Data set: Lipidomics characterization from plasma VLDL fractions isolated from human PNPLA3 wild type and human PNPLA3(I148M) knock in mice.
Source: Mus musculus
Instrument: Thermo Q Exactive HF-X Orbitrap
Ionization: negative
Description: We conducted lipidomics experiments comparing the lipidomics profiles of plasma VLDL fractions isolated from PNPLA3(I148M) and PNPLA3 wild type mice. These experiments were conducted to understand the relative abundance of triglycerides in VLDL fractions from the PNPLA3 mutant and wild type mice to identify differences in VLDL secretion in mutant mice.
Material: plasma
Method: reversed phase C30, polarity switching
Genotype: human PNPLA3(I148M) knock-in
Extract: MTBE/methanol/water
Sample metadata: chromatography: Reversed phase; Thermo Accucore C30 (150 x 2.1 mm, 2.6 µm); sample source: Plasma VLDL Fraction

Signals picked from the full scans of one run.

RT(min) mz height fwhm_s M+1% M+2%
0.06 227.907 2.1e5 4 - -
0.06 286.066 2.0e5 55 - -
0.06 203.936 1.9e5 5 - -
0.06 226.966 1.7e5 4 - -
0.06 200.919 1.6e5 5 - -
0.06 844.948 1.1e5 7 - -
0.15 331.973 5.4e4 13 - -
0.18 248.940 1.5e5 9 - -
0.19 608.846 6.2e4 47 - -
0.19 229.037 5.4e4 11 - -
0.24 235.919 5.5e4 10 - -
0.27 257.940 5.7e4 5 - -
0.33 248.949 1.2e5 6 - -
0.33 540.858 5.6e4 10 - -
0.34 618.868 5.0e4 48 - -
0.43 328.904 4.8e4 10 - -
0.45 265.071 6.2e4 18 - -
0.48 224.963 9.8e4 5 - -
0.48 312.043 5.8e4 41 - -
0.52 236.929 7.7e4 7 - -
0.54 249.002 1.7e5 57 - -
0.54 536.929 5.9e4 27 - -
0.54 235.919 5.6e4 21 - -
0.55 297.985 5.8e4 51 - -
0.55 316.961 5.3e4 19 - -
0.57 396.892 5.0e4 7 - -
0.60 215.868 2.1e5 5 - -
0.60 236.930 1.4e5 5 - -
0.60 348.859 1.1e5 5 - -
0.60 237.931 6.4e4 6 - -
0.60 208.073 6.3e4 22 - -
0.60 207.837 6.1e4 12 - -
0.60 209.927 5.0e4 7 - -
0.61 229.051 5.4e4 11 - -
0.61 392.820 5.1e4 5 - -
0.63 212.979 6.1e4 22 - -
0.64 260.916 6.1e4 20 - -
0.64 224.803 5.5e4 33 - -
0.64 458.894 4.8e4 30 - -
0.67 329.108 7.5e4 54 - -
0.69 248.954 2.1e5 9 - -
0.69 622.862 7.0e4 26 - -
0.69 248.730 6.6e4 22 - -
0.73 346.860 5.6e4 23 - -
0.73 331.973 5.2e4 32 - -
0.73 384.936 4.9e4 32 - -
0.75 568.893 4.8e4 20 - -
0.77 554.874 6.2e4 52 - -
0.80 224.960 8.9e4 10 - -
0.80 536.930 6.0e4 19 - -
0.81 536.864 7.0e4 51 - -
0.81 239.903 5.2e4 11 - -
0.84 248.937 9.2e4 14 - -
0.86 248.941 1.9e5 48 - -
0.86 337.906 1.7e5 42 - -
0.86 339.905 8.7e4 22 - -
0.86 235.933 4.8e4 11 - -
0.87 346.997 6.0e4 8 - -
0.89 222.898 6.4e4 40 - -
0.89 343.995 5.5e4 15 - -
0.89 248.731 5.4e4 11 - -
0.89 333.077 4.8e4 6 - -
0.90 249.010 7.6e4 15 - -
0.91 378.933 1.2e5 9 - -
0.91 424.889 7.6e4 18 - -
0.91 552.877 6.6e4 50 - -
0.91 250.981 5.2e4 4 - -
0.93 357.905 6.0e4 27 - -
0.98 271.832 1.2e5 4 - -
0.99 224.959 1.4e5 9 - -
0.99 270.799 1.2e5 4 - -
1.01 316.961 2.0e5 8 - -
1.01 268.801 1.9e5 4 - -
1.01 224.957 1.7e5 7 - -
1.01 213.873 1.5e5 6 - -
1.01 286.862 9.2e4 8 - -
1.01 322.901 7.5e4 5 - -
1.01 363.925 7.2e4 4 - -
1.02 219.862 2.1e5 7 - -
1.02 231.917 2.1e5 7 - -
1.02 306.919 2.1e5 10 - -
1.02 349.945 1.8e5 5 - -
1.02 307.898 1.8e5 5 - -
1.02 269.845 1.8e5 5 - -
1.02 351.942 1.4e5 5 - -
1.02 248.828 6.1e4 24 - -
1.04 474.926 9.4e4 6 - -
1.04 259.936 8.4e4 13 - -
1.04 227.894 8.0e4 4 - -
1.04 462.908 7.7e4 15 - -
1.04 458.895 6.4e4 18 - -
1.04 220.877 6.3e4 4 - -
1.04 260.916 5.7e4 18 - -
1.05 496.869 1.6e5 14 - -
1.05 494.872 1.6e5 14 - -
1.05 528.833 1.2e5 14 - -
1.05 460.911 1.2e5 15 - -
1.05 458.913 9.6e4 13 - -
1.05 364.878 7.8e4 12 - -
1.05 498.866 7.8e4 14 - -
1.05 298.888 5.6e4 8 - -
1.05 275.100 5.3e4 23 - -
1.07 226.966 8.5e4 15 - -
1.07 303.914 6.8e4 8 - -
1.07 500.853 6.4e4 8 - -
1.07 636.828 4.8e4 7 - -
1.08 249.006 1.7e5 21 - -
1.08 298.943 1.6e5 11 - -
1.08 284.114 8.9e4 10 - -
1.08 530.830 7.9e4 17 - -
1.10 241.145 1.5e5 9 - -
1.10 510.884 1.5e5 12 - -
1.10 492.875 1.5e5 14 - -
1.11 442.895 8.4e4 11 - -
1.11 432.866 6.7e4 9 - -
1.11 248.730 5.7e4 12 - -
1.11 212.979 5.7e4 13 - -
1.11 514.922 5.1e4 9 - -
1.13 239.093 1.8e5 9 - -
1.13 329.108 8.1e4 14 - -
1.13 490.859 5.0e4 9 - -
1.14 244.908 1.8e5 14 - -
1.14 208.073 5.5e4 11 - -
1.14 225.007 5.4e4 12 - -
1.14 227.093 5.1e4 14 - -
1.14 257.140 4.9e4 7 - -
1.16 227.071 1.7e5 9 - -
1.16 542.850 8.6e4 20 - -
1.16 226.801 6.7e4 33 - -
1.16 578.869 6.0e4 9 - -
1.16 228.160 5.4e4 7 - -
1.17 508.888 1.1e5 17 - -
1.17 411.161 1.1e5 10 - -
1.17 532.827 7.2e4 11 - -
1.17 306.106 7.0e4 12 - -
1.17 546.843 6.4e4 13 - -
1.17 844.948 5.4e4 17 - -
1.19 544.846 8.5e4 15 - -
1.19 361.916 8.1e4 8 - -
1.19 359.919 7.2e4 9 - -
1.19 262.990 5.6e4 26 - -
1.19 534.931 5.5e4 17 - -
1.19 466.945 5.3e4 26 - -
1.19 269.140 5.3e4 10 - -
1.19 550.945 4.8e4 16 - -
1.20 221.082 5.9e4 12 - -
1.20 227.028 5.4e4 15 - -
1.22 285.853 7.3e4 13 - -
1.22 624.860 5.2e4 9 - -
1.23 224.803 9.4e4 101 - -
1.23 333.114 6.4e4 8 - -
1.23 243.180 6.0e4 8 - -
1.23 237.076 5.4e4 22 - -
1.25 213.056 1.2e5 11 - -
1.25 409.109 6.2e4 10 - -
1.25 229.051 5.5e4 7 - -
1.25 261.135 5.1e4 10 - -
1.26 253.145 1.1e5 16 - -
1.26 295.155 8.9e4 10 - -
1.26 538.927 7.0e4 17 - -
1.26 251.092 6.4e4 10 - -
1.28 209.154 9.7e4 11 - -
1.28 324.969 7.1e4 7 - -
1.28 246.853 5.4e4 18 - -
1.29 538.973 2.0e5 11 - -
1.29 248.944 1.6e5 12 - -
1.31 448.042 1.9e5 14 - -
1.31 221.800 1.6e5 70 - -
1.31 201.113 1.3e5 10 - -
1.31 322.971 1.3e5 7 - -
1.31 248.829 5.3e4 19 - -
1.32 552.943 4.9e4 18 - -
1.34 456.898 5.2e4 14 - -
1.36 215.128 5.3e4 11 - -
1.37 248.941 1.8e5 23 - -
1.37 333.077 1.3e5 5 - -
1.37 236.106 1.1e5 9 - -
1.39 309.171 2.1e5 9 24 -
1.39 297.985 6.2e4 19 - -
1.39 304.914 6.2e4 22 - -
1.39 275.880 5.9e4 13 - -
1.39 248.850 5.7e4 19 - -
1.40 250.981 6.8e4 14 - -
1.40 221.154 6.4e4 8 - -
1.41 235.170 7.8e4 7 - -
1.41 215.051 7.3e4 10 - -
1.45 317.082 1.0e5 11 - -
1.45 514.894 5.1e4 6 - -
1.46 248.830 6.2e4 14 - -
1.46 249.964 4.8e4 5 - -
1.48 523.102 1.8e5 9 - -
1.49 223.798 1.8e5 67 - -
1.49 455.114 5.9e4 8 - -
1.49 325.054 5.8e4 6 - -
1.49 251.092 5.1e4 12 - -
1.49 431.185 5.0e4 4 - -
1.52 236.929 9.2e4 26 - -
1.52 224.955 9.1e4 17 - -
1.52 282.098 7.5e4 10 - -
1.52 224.895 6.9e4 24 - -
